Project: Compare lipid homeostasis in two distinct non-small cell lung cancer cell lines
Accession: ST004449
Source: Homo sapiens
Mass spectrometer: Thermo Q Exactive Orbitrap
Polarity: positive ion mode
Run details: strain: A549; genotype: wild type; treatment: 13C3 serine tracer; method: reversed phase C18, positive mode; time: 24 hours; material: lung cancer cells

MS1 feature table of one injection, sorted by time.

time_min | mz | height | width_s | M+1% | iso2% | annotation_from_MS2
11.18 | 657.2339 | 6.9e6 | 6 | 31 | 8 |
11.18 | 281.0507 | 6.0e6 | 416 | - | - |
11.18 | 930.6064 | 3.1e6 | 6 | 55 | - | C49H89NO13P+
11.18 | 641.5495 | 3.1e6 | 17 | 50 | - |
11.19 | 740.5183 | 8.6e6 | 9 | - | - |
11.19 | 913.5731 | 6.9e6 | 9 | 52 | - |
11.19 | 779.5522 | 3.8e6 | 14 | - | - |
11.21 | 516.4252 | 3.1e6 | 6 | 29 | - |
11.23 | 718.5366 | 4.3e7 | 9 | 45 | 11 |
11.23 | 911.5606 | 2.5e7 | 7 | 52 | - | C47H85NaO13P+
11.23 | 889.5786 | 1.7e7 | 6 | 49 | 16 |
11.25 | 703.5742 | 1.0e9 | 5 | 47 | 43 |
11.25 | 629.5493 | 1.2e8 | 6 | 44 | - |
11.25 | 807.5590 | 5.8e6 | 7 | - | - |
11.25 | 906.6055 | 5.2e6 | 6 | 61 | 22 | PI 38:3, C47H85O13P [M+NH4]+
11.25 | 741.5242 | 4.3e6 | 10 | 46 | - |
11.25 | 865.5784 | 4.0e6 | 7 | 52 | - |
11.26 | 725.5551 | 1.2e8 | 7 | 46 | 41 |
11.26 | 605.5492 | 5.4e7 | 7 | 42 | 10 | C39H73O4+
11.26 | 1406.1411 | 8.2e6 | 4 | 106 | 107 |
11.26 | 1430.1297 | 4.6e6 | 4 | 45 | 28 |
11.26 | 1428.1230 | 3.8e6 | 5 | 83 | - |
11.28 | 887.5611 | 9.1e6 | 7 | 59 | - |
11.30 | 808.5684 | 6.8e7 | 7 | 46 | 16 |
11.30 | 915.5949 | 6.9e6 | 6 | 60 | 18 |
11.30 | 854.5684 | 4.5e6 | 6 | 55 | - | PC 42:10, C50H80NO8P [M+H]+
11.32 | 655.5648 | 3.2e7 | 6 | 45 | 13 |
11.32 | 937.5763 | 7.8e6 | 5 | 50 | 20 | C49H87O13P [M+Na]+
11.32 | 690.5419 | 3.9e6 | 10 | - | - | PC O-30:1, C38H76NO7P [M+H]+
11.32 | 1409.1014 | 3.2e6 | 3 | 83 | 76 |
11.33 | 706.5373 | 7.9e8 | 6 | 43 | 12 | C38H77NO8P+
11.33 | 780.5526 | 6.3e7 | 7 | 45 | - | PC 36:5, C44H78NO8P [M+H]+
11.33 | 802.5340 | 9.1e6 | 7 | 48 | - | C44H78NNaO8P+
11.33 | 810.5224 | 6.9e6 | 6 | 48 | - |
11.33 | 1434.0451 | 3.2e6 | 4 | 101 | 80 |
11.35 | 728.5187 | 1.1e8 | 6 | 44 | - |
11.35 | 1412.0652 | 9.4e6 | 4 | 70 | 34 |
11.35 | 765.5854 | 4.7e6 | 5 | 45 | 12 |
11.35 | 744.4961 | 3.0e6 | 7 | 62 | - |
11.36 | 817.5671 | 1.0e7 | 12 | - | - |
